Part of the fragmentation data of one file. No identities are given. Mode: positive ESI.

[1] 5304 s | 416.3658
#Product m/z | Intensity
150.067 | 135
151.076 | 537
152.081 | 133
164.083 | 30
177.091 | 49
178.094 | 28
191.107 | 203
192.110 | 28
205.122 | 28
416.365 | 999

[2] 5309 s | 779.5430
#Product m/z | Intensity
86.096 | 21
184.073 | 999
185.076 | 154
779.541 | 762

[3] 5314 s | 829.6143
#Product m/z | Intensity
86.097 | 22
184.073 | 999
185.077 | 154
811.602 | 740
812.605 | 67

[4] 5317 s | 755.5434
#Product m/z | Intensity
86.096 | 25
184.073 | 999
185.076 | 132
755.541 | 619

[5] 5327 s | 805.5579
#Product m/z | Intensity
86.096 | 29
184.073 | 999
185.077 | 130
521.266 | 20
805.557 | 779

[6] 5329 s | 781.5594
#Product m/z | Intensity
184.073 | 999
185.076 | 130
781.557 | 628

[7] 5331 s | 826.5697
#Product m/z | Intensity
86.096 | 118
146.981 | 54
184.073 | 999
185.077 | 28
524.370 | 59
643.469 | 210
767.462 | 363
768.463 | 64
808.585 | 951
809.588 | 148

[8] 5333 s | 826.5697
#Product m/z | Intensity
86.097 | 42
104.106 | 24
184.073 | 999
524.370 | 44
643.468 | 53
767.460 | 66
808.584 | 895
809.585 | 160

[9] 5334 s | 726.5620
#Product m/z | Intensity
86.097 | 80
146.982 | 12
184.075 | 41
263.071 | 12
542.490 | 18
543.493 | 172
666.479 | 51
667.487 | 508
668.489 | 32
726.558 | 999

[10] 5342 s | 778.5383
#Product m/z | Intensity
86.097 | 29
146.981 | 75
184.074 | 21
362.256 | 8
573.487 | 35
595.467 | 114
596.474 | 8
719.460 | 233
720.463 | 22
778.534 | 999

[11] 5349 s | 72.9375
#Product m/z | Intensity
41.253 | 22
43.017 | 23
44.997 | 68
45.034 | 145
46.064 | 53
55.935 | 890
56.074 | 21
72.937 | 999

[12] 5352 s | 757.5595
#Product m/z | Intensity
184.073 | 999
185.076 | 140
757.558 | 693

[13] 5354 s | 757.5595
#Product m/z | Intensity
86.097 | 31
184.074 | 999
185.077 | 161
757.557 | 708

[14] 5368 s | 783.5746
#Product m/z | Intensity
184.073 | 999
185.077 | 131
783.573 | 795

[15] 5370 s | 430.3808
#Product m/z | Intensity
57.070 | 24
71.085 | 54
85.101 | 23
163.111 | 21
164.083 | 290
165.091 | 708
166.095 | 48
205.122 | 65
206.127 | 19
430.380 | 999

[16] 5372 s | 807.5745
#Product m/z | Intensity
86.096 | 22
184.073 | 999
185.077 | 138
807.572 | 826

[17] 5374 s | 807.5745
#Product m/z | Intensity
86.096 | 25
184.073 | 999
185.076 | 133
807.571 | 802

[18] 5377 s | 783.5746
#Product m/z | Intensity
184.074 | 999
185.077 | 126
783.574 | 674

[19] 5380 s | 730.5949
#Product m/z | Intensity
184.073 | 999
185.076 | 147
730.592 | 153

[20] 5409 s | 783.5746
#Product m/z | Intensity
86.097 | 26
184.073 | 999
185.077 | 159
783.572 | 720

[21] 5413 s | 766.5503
#Product m/z | Intensity
184.073 | 365
339.289 | 97
625.519 | 999
626.522 | 145

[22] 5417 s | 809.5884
#Product m/z | Intensity
184.074 | 999
185.077 | 142
809.589 | 876

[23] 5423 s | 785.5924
#Product m/z | Intensity
184.073 | 999
185.076 | 133
785.589 | 793

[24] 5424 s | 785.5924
#Product m/z | Intensity
184.074 | 999
185.077 | 123
785.590 | 806

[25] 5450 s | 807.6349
#Product m/z | Intensity
184.073 | 999
807.630 | 99

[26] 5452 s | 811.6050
#Product m/z | Intensity
86.096 | 24
184.074 | 999
185.077 | 134
811.604 | 952

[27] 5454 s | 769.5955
#Product m/z | Intensity
184.073 | 999
185.077 | 130
769.594 | 591

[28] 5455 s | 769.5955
#Product m/z | Intensity
86.095 | 34
184.073 | 999
185.076 | 133
769.593 | 656

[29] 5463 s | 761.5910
#Product m/z | Intensity
184.074 | 999
185.076 | 131
761.588 | 701

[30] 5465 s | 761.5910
#Product m/z | Intensity
184.074 | 999
185.077 | 141
761.588 | 708

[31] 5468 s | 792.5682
#Product m/z | Intensity
184.073 | 999
651.534 | 572
652.538 | 83

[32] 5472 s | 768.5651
#Product m/z | Intensity
44.050 | 28
184.073 | 528
341.305 | 120
627.535 | 999
628.537 | 140

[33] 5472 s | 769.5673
#Product m/z | Intensity
44.050 | 21
184.073 | 999
185.076 | 100
341.304 | 67
342.309 | 59
627.531 | 64
628.537 | 975
629.540 | 80

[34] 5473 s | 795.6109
#Product m/z | Intensity
86.097 | 22
184.073 | 999
185.076 | 135
795.608 | 763

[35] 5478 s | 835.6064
#Product m/z | Intensity
184.073 | 999
185.076 | 107
835.603 | 921

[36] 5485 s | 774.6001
#Product m/z | Intensity
184.072 | 999
284.891 | 22
774.599 | 668

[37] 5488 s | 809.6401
#Product m/z | Intensity
86.096 | 24
184.073 | 999
750.513 | 23
809.650 | 185

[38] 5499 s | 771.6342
#Product m/z | Intensity
86.096 | 26
184.073 | 999
185.076 | 34
630.553 | 299
631.557 | 40
771.634 | 220

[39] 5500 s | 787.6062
#Product m/z | Intensity
86.096 | 23
184.073 | 999
185.076 | 144
787.604 | 855

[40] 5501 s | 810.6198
#Product m/z | Intensity
184.073 | 999
185.076 | 71

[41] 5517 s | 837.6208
#Product m/z | Intensity
86.097 | 20
184.073 | 924
185.077 | 130
837.619 | 999

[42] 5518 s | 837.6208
#Product m/z | Intensity
86.096 | 22
184.073 | 961
185.077 | 130
837.619 | 999

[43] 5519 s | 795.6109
#Product m/z | Intensity
184.073 | 999
185.077 | 135
655.564 | 24
795.608 | 579

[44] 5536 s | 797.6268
#Product m/z | Intensity
86.098 | 23
184.073 | 999
185.077 | 139
797.623 | 703

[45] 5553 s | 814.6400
#Product m/z | Intensity
184.073 | 999
185.076 | 73
186.078 | 38
814.632 | 613

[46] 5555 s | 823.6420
#Product m/z | Intensity
184.073 | 999
185.076 | 150
823.640 | 819

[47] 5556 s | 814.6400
#Product m/z | Intensity
184.073 | 999
185.077 | 79
186.077 | 40
814.632 | 662

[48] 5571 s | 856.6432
#Product m/z | Intensity
184.073 | 999
185.075 | 31
856.640 | 994

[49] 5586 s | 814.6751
#Product m/z | Intensity
86.096 | 32
184.073 | 999
185.077 | 65
814.681 | 290

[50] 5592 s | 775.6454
#Product m/z | Intensity
184.073 | 999
185.076 | 113
775.641 | 489

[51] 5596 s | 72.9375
#Product m/z | Intensity
41.014 | 77
42.031 | 47
44.014 | 34
55.934 | 530
56.173 | 13
72.938 | 999

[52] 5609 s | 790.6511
#Product m/z | Intensity
124.998 | 34
184.073 | 999
185.076 | 133
186.077 | 110

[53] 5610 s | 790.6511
#Product m/z | Intensity
184.073 | 999
185.077 | 140
186.077 | 89
605.552 | 29

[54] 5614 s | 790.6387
#Product m/z | Intensity
125.001 | 24
184.073 | 999
185.077 | 122
186.077 | 90
187.080 | 24
605.552 | 24
790.630 | 604

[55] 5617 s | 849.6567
#Product m/z | Intensity
86.096 | 28
184.073 | 999
185.077 | 82
849.652 | 774

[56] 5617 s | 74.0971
#Product m/z | Intensity
44.050 | 340
45.057 | 64
46.065 | 999
56.934 | 24
74.097 | 205

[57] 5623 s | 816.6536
#Product m/z | Intensity
86.096 | 27
184.073 | 999
185.077 | 63
186.078 | 41
816.648 | 691

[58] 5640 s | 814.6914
#Product m/z | Intensity
184.073 | 999
185.077 | 140
814.686 | 330

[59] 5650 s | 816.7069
#Product m/z | Intensity
184.073 | 999
185.076 | 134
816.701 | 408

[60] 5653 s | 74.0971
#Product m/z | Intensity
44.050 | 467
45.057 | 22
46.066 | 999
74.096 | 315

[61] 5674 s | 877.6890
#Product m/z | Intensity
124.998 | 20
184.073 | 835
185.076 | 81
577.518 | 47
578.522 | 68
604.537 | 45
877.686 | 999

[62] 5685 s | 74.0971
#Product m/z | Intensity
42.034 | 34
44.050 | 440
45.058 | 31
46.066 | 999
74.097 | 243

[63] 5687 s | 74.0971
#Product m/z | Intensity
44.050 | 353
46.065 | 999
57.934 | 21
74.096 | 193

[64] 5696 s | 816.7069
#Product m/z | Intensity
184.073 | 999
185.077 | 143
816.701 | 388

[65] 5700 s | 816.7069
#Product m/z | Intensity
184.073 | 999
185.076 | 123
816.703 | 414

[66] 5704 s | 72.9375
#Product m/z | Intensity
44.048 | 21
45.034 | 173
55.935 | 745
56.964 | 33
72.937 | 999

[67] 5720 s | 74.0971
#Product m/z | Intensity
44.050 | 264
45.058 | 46
46.066 | 999
58.065 | 37
74.097 | 298

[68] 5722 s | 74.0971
#Product m/z | Intensity
44.050 | 210
45.058 | 53
46.066 | 999
56.935 | 43
74.097 | 244

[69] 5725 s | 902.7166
#Product m/z | Intensity
86.097 | 34
184.073 | 999
277.216 | 31
505.391 | 43
531.405 | 30
573.488 | 63
587.466 | 43
613.483 | 58
849.695 | 29
867.703 | 79

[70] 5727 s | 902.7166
#Product m/z | Intensity
86.097 | 27
184.073 | 999
491.374 | 24
505.383 | 27
531.401 | 23
573.487 | 33
574.490 | 22
587.464 | 23
613.483 | 50
867.703 | 55

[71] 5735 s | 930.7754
#Product m/z | Intensity
46.066 | 621
277.215 | 169
489.357 | 217
577.515 | 391
613.483 | 573
615.494 | 371
771.609 | 999
877.722 | 208
895.732 | 594
930.769 | 563

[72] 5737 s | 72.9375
#Product m/z | Intensity
42.034 | 87
43.018 | 50
45.034 | 113
46.065 | 58
55.935 | 999
72.937 | 752

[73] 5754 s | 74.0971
#Product m/z | Intensity
42.034 | 38
44.050 | 398
45.057 | 24
46.066 | 999
74.097 | 141

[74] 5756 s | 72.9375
#Product m/z | Intensity
41.039 | 76
43.018 | 39
44.014 | 56
45.034 | 142
55.935 | 951
57.034 | 25
72.937 | 999

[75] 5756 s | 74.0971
#Product m/z | Intensity
42.034 | 33
44.050 | 449
45.058 | 110
46.066 | 999
74.097 | 217

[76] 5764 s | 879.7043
#Product m/z | Intensity
46.066 | 31
86.096 | 23
184.073 | 742
185.076 | 138
463.265 | 21
550.493 | 20
616.501 | 17
844.706 | 17
879.699 | 999

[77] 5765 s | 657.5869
#Product m/z | Intensity
57.070 | 100
384.315 | 96
411.347 | 277
412.349 | 544
439.379 | 473
440.381 | 999
441.383 | 94
467.409 | 215
468.412 | 525
496.441 | 157

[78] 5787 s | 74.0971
#Product m/z | Intensity
44.050 | 400
45.058 | 54
46.065 | 999
74.096 | 186

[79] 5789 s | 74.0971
#Product m/z | Intensity
42.034 | 24
44.050 | 361
46.066 | 999
74.097 | 184

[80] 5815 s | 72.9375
#Product m/z | Intensity
41.038 | 39
42.033 | 33
43.018 | 54
45.034 | 110
55.934 | 732
56.052 | 59
72.937 | 999

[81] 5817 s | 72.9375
#Product m/z | Intensity
41.039 | 72
43.018 | 33
43.037 | 32
44.049 | 40
45.034 | 204
45.059 | 13
55.934 | 609
58.065 | 20
72.937 | 999

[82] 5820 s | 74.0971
#Product m/z | Intensity
44.050 | 248
46.066 | 999
74.096 | 136

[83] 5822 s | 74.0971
#Product m/z | Intensity
44.050 | 267
45.057 | 29
46.066 | 999
56.935 | 20
74.097 | 172

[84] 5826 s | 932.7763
#Product m/z | Intensity
46.065 | 999
47.068 | 32
491.372 | 61
603.530 | 47
615.494 | 128
616.501 | 42
773.627 | 109
897.685 | 37
897.747 | 105
932.783 | 480

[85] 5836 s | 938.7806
#Product m/z | Intensity
46.066 | 999
875.709 | 89
876.715 | 31

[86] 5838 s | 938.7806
#Product m/z | Intensity
46.066 | 999
875.705 | 40

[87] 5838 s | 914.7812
#Product m/z | Intensity
46.066 | 999
573.484 | 21
597.482 | 33
851.709 | 59
879.723 | 39
914.772 | 130

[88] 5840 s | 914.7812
#Product m/z | Intensity
46.066 | 999
573.480 | 32
597.482 | 29
851.707 | 87
852.707 | 30
879.728 | 32
914.773 | 151

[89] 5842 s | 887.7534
#Product m/z | Intensity
46.066 | 100
261.222 | 133
262.225 | 54
571.470 | 75
572.474 | 77
574.490 | 113
597.484 | 77
598.490 | 175
852.714 | 999
853.715 | 122

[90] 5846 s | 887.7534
#Product m/z | Intensity
46.066 | 120
261.221 | 86
571.469 | 73
572.474 | 143
573.486 | 105
574.490 | 144
597.485 | 90
598.489 | 189
852.713 | 999
853.717 | 187

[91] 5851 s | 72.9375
#Product m/z | Intensity
41.039 | 30
42.035 | 16
43.017 | 34
44.013 | 34
45.034 | 188
46.065 | 38
55.934 | 790
72.937 | 999

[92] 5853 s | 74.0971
#Product m/z | Intensity
44.050 | 351
45.058 | 45
46.066 | 999
57.934 | 22
74.097 | 193

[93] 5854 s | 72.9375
#Product m/z | Intensity
41.039 | 59
43.018 | 41
45.034 | 156
55.935 | 997
57.058 | 44
72.937 | 999

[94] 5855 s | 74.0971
#Product m/z | Intensity
44.050 | 373
46.066 | 999
56.935 | 33
74.096 | 152

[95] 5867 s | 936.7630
#Product m/z | Intensity
337.274 | 58
575.494 | 64
597.486 | 176
599.501 | 205
600.504 | 73
601.516 | 86
621.487 | 204
623.497 | 61
901.726 | 999
902.728 | 154

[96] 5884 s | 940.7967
#Product m/z | Intensity
46.065 | 999
877.724 | 85
940.791 | 163

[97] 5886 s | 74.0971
#Product m/z | Intensity
44.050 | 381
46.066 | 999
58.065 | 20
74.097 | 223

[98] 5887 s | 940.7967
#Product m/z | Intensity
46.066 | 999
597.486 | 30
877.727 | 94
878.732 | 21
940.791 | 174

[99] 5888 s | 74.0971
#Product m/z | Intensity
42.034 | 21
44.050 | 287
45.058 | 49
46.066 | 999
74.096 | 212

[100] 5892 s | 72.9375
#Product m/z | Intensity
41.040 | 30
43.056 | 28
44.013 | 61
44.050 | 44
45.034 | 146
55.934 | 999
72.937 | 991

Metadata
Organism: Homo sapiens
Mass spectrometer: 6545 Q-TOF LC/MS
Study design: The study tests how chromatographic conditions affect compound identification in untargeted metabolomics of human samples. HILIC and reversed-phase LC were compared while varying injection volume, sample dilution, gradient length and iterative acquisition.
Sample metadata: dose: 40 uL injection
Project: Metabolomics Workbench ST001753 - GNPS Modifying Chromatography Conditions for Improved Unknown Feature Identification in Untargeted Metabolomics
